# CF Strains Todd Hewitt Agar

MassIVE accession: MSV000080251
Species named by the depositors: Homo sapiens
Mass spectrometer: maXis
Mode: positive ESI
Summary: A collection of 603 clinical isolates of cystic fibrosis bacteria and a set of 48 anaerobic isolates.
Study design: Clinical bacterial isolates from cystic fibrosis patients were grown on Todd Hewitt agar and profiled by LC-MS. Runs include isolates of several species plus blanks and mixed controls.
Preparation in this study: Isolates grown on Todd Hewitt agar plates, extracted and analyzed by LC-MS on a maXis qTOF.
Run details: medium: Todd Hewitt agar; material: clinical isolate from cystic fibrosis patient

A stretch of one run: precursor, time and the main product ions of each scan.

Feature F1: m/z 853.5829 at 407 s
853.5826 999
763.8654 134
651.1590 111
643.8143 111
579.3183 115
516.2635 138
349.2664 103
177.1640 109
149.0111 101
117.0907 154

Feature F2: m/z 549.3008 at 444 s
549.3037 148
381.1764 79
380.1734 208
379.2378 80
379.1697 999
234.1191 121
233.1457 79
233.1149 89
230.0478 80
149.0244 79

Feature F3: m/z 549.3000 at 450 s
549.3067 125
380.1719 407
379.1701 999
261.9837 83
254.7846 77
233.1120 162
215.1029 115
195.0802 73
149.0216 138
91.0636 83

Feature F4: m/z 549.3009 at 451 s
549.2999 56
381.1725 43
380.1741 135
379.1692 999
272.2503 41
233.1103 124
215.1024 54
212.9531 42
149.0166 49
104.9916 99

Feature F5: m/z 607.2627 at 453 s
607.2619 141
549.2979 331
385.1722 144
380.1720 182
379.1691 999
302.1530 166
215.1142 217
213.1303 150
184.0058 144
170.9960 150

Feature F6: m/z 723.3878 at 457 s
723.3885 323
554.2567 128
553.2595 288
552.4967 132
551.5065 135
527.2306 153
526.2214 130
525.2276 999
315.1576 135
215.1078 260

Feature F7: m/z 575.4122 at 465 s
575.4123 999
517.2866 116
487.1303 154
407.9280 111
312.9459 125
291.9944 150
249.1715 111
178.8887 139
176.0683 111
79.0834 148

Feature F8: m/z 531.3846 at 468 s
531.3840 999
332.9592 92
205.1098 89
171.0665 189
137.1297 140
133.0862 103
112.0482 124
111.0405 89
101.0672 106
91.0522 89

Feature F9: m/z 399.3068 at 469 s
399.3058 999
300.1860 109
271.1654 111
221.1115 117
181.1153 124
176.0626 119
162.1348 105
131.0917 159
107.0919 169
80.9521 128

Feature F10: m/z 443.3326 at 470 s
443.3342 999
423.0606 86
293.1938 112
280.9113 88
256.2175 122
226.1172 94
202.9827 88
176.9975 103
160.1135 107
116.8521 146

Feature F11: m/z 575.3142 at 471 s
499.4293 54
381.1694 62
380.1745 224
379.1690 999
275.1181 53
234.0869 61
233.1152 156
214.8367 57
116.0776 53
104.9938 96

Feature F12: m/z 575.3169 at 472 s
575.3176 85
381.1742 86
380.1748 247
379.1691 999
378.9474 75
275.1249 79
233.1140 231
158.0855 54
156.9752 56
104.9923 99

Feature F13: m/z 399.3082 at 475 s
399.3085 999
338.3356 148
309.2016 140
282.8982 132
270.0674 170
228.0682 137
140.0742 135
129.0990 175
111.0832 175
95.9635 121

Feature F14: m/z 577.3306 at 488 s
577.3281 169
575.4200 72
409.2064 64
407.2006 316
380.1712 176
379.1694 999
261.1451 56
233.1113 188
149.0192 78
104.9918 98

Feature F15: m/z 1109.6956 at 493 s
1022.8298 108
711.3326 84
578.4200 78
578.3306 270
577.3285 999
553.4331 87
379.1814 80
308.9946 89
244.0917 93
137.8243 95

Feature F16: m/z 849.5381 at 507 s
846.5660 82
577.5217 67
551.5091 102
521.2671 154
520.2625 244
519.3266 80
519.2621 999
497.2722 93
353.2629 172
208.8943 70

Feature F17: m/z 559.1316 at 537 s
559.1305 130
303.2233 48
302.2132 213
301.2090 999
268.1582 41
199.1700 62
181.1671 51

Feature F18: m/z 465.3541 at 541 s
465.3528 999
463.5153 96
459.8547 111
447.2347 94
435.0847 122
367.8495 113
241.8298 94
207.0504 101
171.1049 103
163.1084 100

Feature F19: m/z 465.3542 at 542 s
465.3534 999
448.9560 49
370.6928 65
365.2159 47
353.2271 208
287.8341 54
280.3123 64
239.1365 55
149.1133 64
125.0229 59

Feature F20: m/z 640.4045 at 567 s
640.4022 999
637.4122 141
442.7302 135
440.9210 139
373.1714 137
229.1373 272
216.9190 133
162.9608 146
87.0435 131
87.0250 141

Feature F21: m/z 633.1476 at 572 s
633.1516 999
631.4075 215
600.2759 143
436.2258 139
417.2385 156
371.1702 223
371.1026 195
369.9686 166
356.0697 135
225.0652 180

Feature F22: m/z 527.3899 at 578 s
527.3924 999
525.3292 79
423.0087 83
239.1420 82
184.8928 89
176.9874 85
162.0517 80
142.9378 101
140.0883 93
102.0471 76

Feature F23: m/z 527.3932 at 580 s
527.3904 999
525.3806 67
525.2819 71
490.2377 70
488.2195 84
363.1379 64
184.8907 134
162.8677 64
155.1476 69
153.1337 85

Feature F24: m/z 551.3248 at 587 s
551.3235 999
496.3921 145
420.9955 128
395.2246 137
391.2770 137
285.2838 116
238.1716 111
236.1294 259
211.1499 130
184.8886 154

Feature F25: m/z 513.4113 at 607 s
513.4122 999
469.3635 88
469.3049 80
280.7318 74
227.1140 84
184.8876 92
176.0627 135
140.9741 91
140.0692 80
66.9142 70

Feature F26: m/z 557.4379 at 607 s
557.4358 999
352.8054 101
308.8235 97
284.8080 104
258.1114 99
222.8621 116
176.0654 111
135.0104 99
133.0014 112
87.0456 161

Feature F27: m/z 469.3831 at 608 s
469.3864 999
467.3202 85
466.5450 43
439.3611 42
424.3452 55
392.2056 55
339.2636 41
301.7892 54
273.7901 51
115.0752 66

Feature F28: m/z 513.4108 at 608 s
513.4108 999
511.8059 73
458.2991 72
410.8546 58
343.1265 68
243.0582 68
235.1127 56
203.0676 56
162.0485 64
149.1373 69

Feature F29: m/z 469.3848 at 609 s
469.3851 999
434.2920 51
389.0425 57
326.2781 54
313.8032 54
213.2397 52
163.0343 50
162.9049 53
162.0538 56
117.0776 62

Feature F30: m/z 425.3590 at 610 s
425.3629 999
410.4596 89
406.2817 117
357.1415 101
311.3044 97
283.1310 115
252.8743 95
191.0663 101
184.8894 166
161.1311 105
